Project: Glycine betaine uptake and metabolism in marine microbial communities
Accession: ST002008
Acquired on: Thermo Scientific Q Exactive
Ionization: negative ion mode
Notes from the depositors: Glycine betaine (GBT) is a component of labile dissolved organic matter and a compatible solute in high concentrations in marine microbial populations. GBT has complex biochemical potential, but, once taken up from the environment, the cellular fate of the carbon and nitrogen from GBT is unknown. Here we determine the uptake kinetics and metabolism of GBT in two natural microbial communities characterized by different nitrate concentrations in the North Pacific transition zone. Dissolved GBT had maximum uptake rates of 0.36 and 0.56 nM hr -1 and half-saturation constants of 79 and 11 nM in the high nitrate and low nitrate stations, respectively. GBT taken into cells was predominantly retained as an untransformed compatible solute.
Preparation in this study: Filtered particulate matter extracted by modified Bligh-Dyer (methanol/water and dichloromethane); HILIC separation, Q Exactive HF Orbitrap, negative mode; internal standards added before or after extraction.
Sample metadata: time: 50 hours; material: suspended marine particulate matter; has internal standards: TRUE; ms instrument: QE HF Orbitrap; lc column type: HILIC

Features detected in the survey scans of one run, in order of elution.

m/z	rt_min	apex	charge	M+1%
160.0508	20.29	5.6e5	-	-
149.0459	20.29	5.5e5	-	-
177.0774	20.29	5.3e5	-	-
144.0558	20.29	5.1e5	-	-
119.0241	20.29	4.9e5	-	-
116.0244	20.29	4.9e5	-	-
161.0461	20.29	4.9e5	-	-
164.0459	20.29	4.8e5	-	-
133.0398	20.29	4.7e5	-	-
202.0731	20.29	4.6e5	-	-
173.0462	20.29	4.4e5	-	-
152.0458	20.29	4.4e5	-	-
188.0573	20.29	4.3e5	-	-
191.0570	20.29	4.1e5	-	-
216.0889	20.29	4.0e5	-	-
178.0617	20.29	3.9e5	-	-
89.0133	20.29	3.9e5	-	-
135.0555	20.29	3.8e5	-	-
150.0300	20.29	3.7e5	-	-
123.0189	20.29	3.6e5	-	-
173.0825	20.29	3.6e5	-	-
193.0725	20.29	3.4e5	-	-
198.0780	20.29	3.3e5	-	-
146.0715	20.29	3.2e5	-	-
228.0891	20.29	3.0e5	-	-
201.0777	20.29	2.9e5	-	-
165.0776	20.29	2.8e5	-	-
96.0556	20.29	2.6e5	-	-
139.0503	20.29	2.5e5	-	-
94.0287	20.29	2.3e5	-	-
161.0825	20.29	2.2e5	-	-
205.0727	20.29	2.0e5	-	-
154.0614	20.29	1.8e5	-	-
215.0740	20.29	1.6e5	-	-
304.9207	20.29	1.6e5	-	-
213.0734	20.29	1.6e5	-	-
204.0889	20.29	1.6e5	-	-
151.0618	20.29	1.5e5	-	-
338.8961	20.29	1.0e5	-	-
115.0139	20.29	9.6e4	-	-
214.0804	20.30	1.6e5	-	-
272.9244	20.32	1.5e5	-	-
123.9010	20.33	1.3e5	-	-
318.8926	20.35	9.5e4	-	-
89.0232	20.35	8.7e4	-	-
112.0393	20.38	1.4e5	-	-
158.0464	20.38	1.1e5	-	-
88.0392	20.38	1.1e5	-	-
248.9223	20.40	2.1e5	-	-
210.0783	20.40	1.5e5	-	-
203.0934	20.40	1.1e5	-	-
105.9348	20.41	1.1e5	-	-
61.0269	20.43	3.2e5	-	-
98.0348	20.43	1.4e5	-	-
245.9141	20.43	1.1e5	-	-
60.9735	20.44	2.1e5	-	-
232.9240	20.44	1.2e5	-	-
110.0349	20.46	6.4e5	-	-
108.0192	20.46	5.7e5	-	-
97.0396	20.46	4.6e5	-	-
177.0775	20.46	4.4e5	-	-
76.9868	20.46	3.7e5	-	-
67.0290	20.46	2.8e5	-	-
127.0503	20.46	2.4e5	-	-
134.0715	20.46	2.2e5	-	-
184.0623	20.46	2.2e5	-	-
120.0192	20.46	2.0e5	-	-
101.0344	20.46	1.4e5	-	-
322.9183	20.46	8.8e4	-	-
60.9801	20.48	3.5e5	-	-
133.9841	20.48	1.2e5	-	-
134.9810	20.49	1.2e5	-	-
253.9026	20.49	1.1e5	-	-
191.0933	20.49	1.1e5	-	-
214.9334	20.51	1.2e5	-	-
88.0028	20.57	1.4e5	-	-
114.9352	20.57	1.0e5	-	-
176.0461	20.60	8.7e4	-	-
215.0739	20.62	1.8e5	-	-
88.0392	20.62	1.1e5	-	-
225.0894	20.62	8.8e4	-	-
61.9981	20.65	1.9e5	-	-
61.0368	20.65	1.8e5	-	-
210.0782	20.65	1.4e5	-	-
160.0621	20.65	9.6e4	-	-
61.0096	20.67	1.8e5	-	-
129.0547	20.67	1.3e5	-	-
60.8695	20.68	6.8e5	-	-
165.0187	20.68	1.1e5	-	-
162.0665	20.71	5.4e5	-	-
135.0554	20.71	2.0e5	-	-
174.0779	20.73	9.4e4	-	-
61.0360	20.74	3.1e5	-	-
92.0494	20.76	1.8e5	-	-
107.0372	20.78	1.7e5	-	-
203.0935	20.78	1.4e5	-	-
123.9010	20.78	1.3e5	-	-
98.9657	20.78	1.2e5	-	-
214.9334	20.78	1.1e5	-	-
90.0086	20.81	6.7e5	-	-
61.0271	20.81	3.1e5	-	-
165.0775	20.81	1.5e5	-	-
89.0133	20.81	1.5e5	-	-
191.0934	20.81	1.5e5	-	-
247.9119	20.81	1.2e5	-	-
122.9664	20.81	1.0e5	-	-
157.0511	20.82	6.7e5	-	-
130.0400	20.82	6.6e5	-	-
93.0082	20.82	4.1e5	-	-
116.0244	20.82	2.6e5	-	-
201.0778	20.82	2.2e5	-	-
188.0573	20.82	1.9e5	-	-
139.0503	20.82	1.9e5	-	-
164.0821	20.82	1.8e5	-	-
108.0385	20.82	1.7e5	-	-
133.9841	20.82	1.4e5	-	-
176.0460	20.82	1.3e5	-	-
238.9486	20.86	2.8e5	-	-
223.9248	20.86	1.6e5	-	-
175.0619	20.87	6.1e5	-	-
94.0036	20.87	3.2e5	-	-
110.0430	20.87	3.1e5	-	-
193.0725	20.87	2.4e5	-	-
191.0569	20.87	2.2e5	-	-
174.0666	20.87	2.1e5	-	-
67.0290	20.87	2.0e5	-	-
108.0555	20.87	2.0e5	-	-
179.0568	20.87	1.8e5	-	-
185.0826	20.87	1.7e5	-	-
128.0343	20.87	1.4e5	-	-
161.0825	20.87	1.3e5	-	-
204.0888	20.87	1.2e5	-	-
312.9020	20.89	1.2e5	-	-
60.9736	20.90	1.5e5	-	-
61.0096	20.90	1.5e5	-	-
268.9189	20.90	1.3e5	-	-
256.9112	20.93	2.6e5	-	-
112.9981	20.95	1.4e5	-	-
61.0059	20.98	1.9e5	-	-
248.9222	21.01	1.3e5	-	-
61.0168	21.03	5.5e5	-	-
60.9666	21.03	5.4e5	-	-
337.9065	21.03	1.9e5	-	-
151.0503	21.03	1.3e5	-	-
108.0192	21.05	6.4e5	-	-
110.0348	21.05	6.3e5	-	-
138.0663	21.05	5.8e5	-	-
65.9972	21.05	5.7e5	-	-
69.0082	21.05	4.9e5	-	-
93.0083	21.05	4.8e5	-	-
76.9868	21.05	3.7e5	-	-
134.0714	21.05	2.4e5	-	-
138.0299	21.05	2.4e5	-	-
120.0192	21.05	2.3e5	-	-
135.0555	21.05	2.1e5	-	-
178.0616	21.05	2.1e5	-	-
94.0035	21.05	2.1e5	-	-
184.0623	21.05	2.0e5	-	-
104.0243	21.05	1.8e5	-	-
161.0825	21.05	1.5e5	-	-
151.0617	21.05	1.5e5	-	-
112.0393	21.05	1.5e5	-	-
147.0303	21.05	1.3e5	-	-
135.0664	21.05	1.3e5	-	-
110.0236	21.05	1.2e5	-	-
158.0463	21.05	1.1e5	-	-
133.0591	21.06	1.3e5	-	-
205.0728	21.09	1.6e5	-	-
61.0043	21.11	3.7e5	-	-
60.9783	21.11	2.3e5	-	-
236.9147	21.16	1.6e5	-	-
138.0187	21.17	1.7e5	-	-
225.0895	21.17	1.3e5	-	-
80.9156	21.17	8.6e4	-	-
165.0774	21.19	1.2e5	-	-
60.8695	21.22	6.1e5	-	-
227.9367	21.22	2.1e5	-	-
108.0386	21.22	1.3e5	-	-
280.8981	21.22	1.1e5	-	-
412.8479	21.22	9.9e4	-	-
248.9223	21.23	1.9e5	-	-
184.0622	21.23	1.1e5	-	-
205.1594	21.25	1.6e5	-	-
135.9442	21.27	1.3e5	-	-
61.0358	21.28	4.1e5	-	-
60.9738	21.28	2.0e5	-	-
69.0082	21.28	2.0e5	-	-
61.0368	21.28	1.8e5	-	-
61.0269	21.30	3.1e5	-	-
239.9232	21.30	1.9e5	-	-
102.0549	21.30	1.4e5	-	-
60.9573	21.31	2.6e5	-	-
304.9207	21.33	1.8e5	-	-
262.9074	21.35	1.4e5	-	-
249.9214	21.36	1.2e5	-	-
129.0547	21.36	1.2e5	-	-
342.8796	21.36	1.1e5	-	-
133.0591	21.38	1.6e5	-	-
110.0349	21.39	7.0e5	-	-
108.0192	21.39	6.9e5	-	-
90.0086	21.39	4.6e5	-	-
93.0082	21.39	3.8e5	-	-
98.0347	21.39	2.3e5	-	-
112.0393	21.39	2.0e5	-	-
193.0726	21.39	1.9e5	-	-
172.9761	21.39	1.8e5	-	-
94.9919	21.42	4.0e5	-	-
247.9122	21.42	2.1e5	-	-
418.8667	21.42	1.7e5	-	-
280.8980	21.44	1.1e5	-	-
114.9352	21.44	1.0e5	-	-
246.9300	21.46	3.3e5	-	-
61.0043	21.46	3.1e5	-	-
61.0053	21.46	2.7e5	-	-
292.9059	21.46	2.5e5	-	-
259.9198	21.46	1.8e5	-	-
166.9567	21.46	1.4e5	-	-
412.8501	21.46	1.1e5	-	-
80.0107	21.47	3.0e5	-	-
248.9223	21.47	1.8e5	-	-
301.9049	21.47	1.3e5	-	-
159.0668	21.49	7.7e5	-	-
107.0433	21.49	7.0e5	-	-
157.0512	21.49	6.9e5	-	-
171.0669	21.49	6.3e5	-	-
190.0729	21.49	4.0e5	-	-
202.0731	21.49	3.9e5	-	-
144.0559	21.49	3.4e5	-	-
201.0778	21.49	3.2e5	-	-
198.0780	21.49	3.1e5	-	-
162.9593	21.49	3.1e5	-	-
61.0269	21.49	2.8e5	-	-
173.0826	21.49	2.4e5	-	-
60.9788	21.49	2.4e5	-	-
134.0714	21.49	2.3e5	-	-
160.0621	21.49	1.8e5	-	-
164.0822	21.49	1.7e5	-	-
337.9067	21.49	1.4e5	-	-
353.8767	21.49	1.4e5	-	-
161.0826	21.49	1.3e5	-	-
189.0777	21.50	4.9e5	-	-
216.0889	21.50	2.7e5	-	-
96.9687	21.50	2.5e5	-	-
228.9317	21.50	2.4e5	-	-
122.9665	21.50	2.2e5	-	-
188.9390	21.50	1.7e5	-	-
138.0663	21.52	4.5e5	-	-
123.0553	21.53	6.5e5	-	-
111.0553	21.53	6.0e5	-	-
118.0036	21.55	5.5e5	-	-
85.0396	21.55	2.7e5	-	-
200.0573	21.55	2.0e5	-	-
233.0681	21.55	2.0e5	-	-
